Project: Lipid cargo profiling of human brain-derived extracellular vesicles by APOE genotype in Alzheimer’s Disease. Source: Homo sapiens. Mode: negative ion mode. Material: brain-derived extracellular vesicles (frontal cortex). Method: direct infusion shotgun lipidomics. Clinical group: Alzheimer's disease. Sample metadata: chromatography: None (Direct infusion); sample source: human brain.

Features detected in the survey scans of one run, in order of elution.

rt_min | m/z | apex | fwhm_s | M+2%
0.65 | 763.511 | 9.3e4 | 3 | -
0.65 | 805.522 | 9.3e4 | 6 | -
0.65 | 714.503 | 6.9e4 | 5 | -
0.67 | 780.590 | 9.0e4 | 21 | -
0.67 | 725.514 | 7.0e4 | 3 | -
0.67 | 845.632 | 6.9e4 | 8 | -
0.67 | 700.603 | 6.9e4 | 5 | -
0.68 | 584.519 | 9.6e4 | 17 | -
0.68 | 622.373 | 9.5e4 | 10 | -
0.68 | 779.562 | 9.4e4 | 4 | -
0.68 | 656.512 | 9.1e4 | 15 | -
0.68 | 891.690 | 8.9e4 | 16 | -
0.68 | 698.605 | 8.8e4 | 5 | -
0.68 | 856.500 | 7.6e4 | 5 | -
0.69 | 740.539 | 8.5e4 | 3 | -
0.70 | 653.493 | 6.5e4 | 12 | -
0.72 | 891.671 | 9.3e4 | 5 | -
0.72 | 659.243 | 8.8e4 | 29 | -
0.72 | 866.521 | 8.1e4 | 5 | -
0.72 | 861.598 | 8.0e4 | 10 | -
0.73 | 603.532 | 8.1e4 | 8 | -
0.73 | 671.596 | 7.5e4 | 11 | -
0.74 | 731.488 | 9.2e4 | 7 | -
0.74 | 853.509 | 9.1e4 | 5 | -
0.74 | 613.425 | 8.6e4 | 5 | -
0.74 | 698.623 | 7.8e4 | 7 | -
0.74 | 745.523 | 7.7e4 | 9 | -
0.74 | 949.567 | 7.6e4 | 12 | -
0.74 | 687.608 | 7.4e4 | 6 | -
0.75 | 715.305 | 7.2e4 | 9 | -
0.76 | 965.562 | 8.3e4 | 7 | -
0.78 | 716.299 | 9.4e4 | 27 | -
0.78 | 788.583 | 9.3e4 | 6 | -
0.79 | 769.573 | 8.5e4 | 14 | -
0.79 | 819.633 | 7.8e4 | 5 | -
0.79 | 861.598 | 6.6e4 | 2 | -
0.79 | 616.363 | 6.3e4 | 4 | -
0.80 | 861.680 | 7.3e4 | 9 | -
0.81 | 866.521 | 9.0e4 | 7 | -
0.81 | 881.502 | 8.8e4 | 4 | -
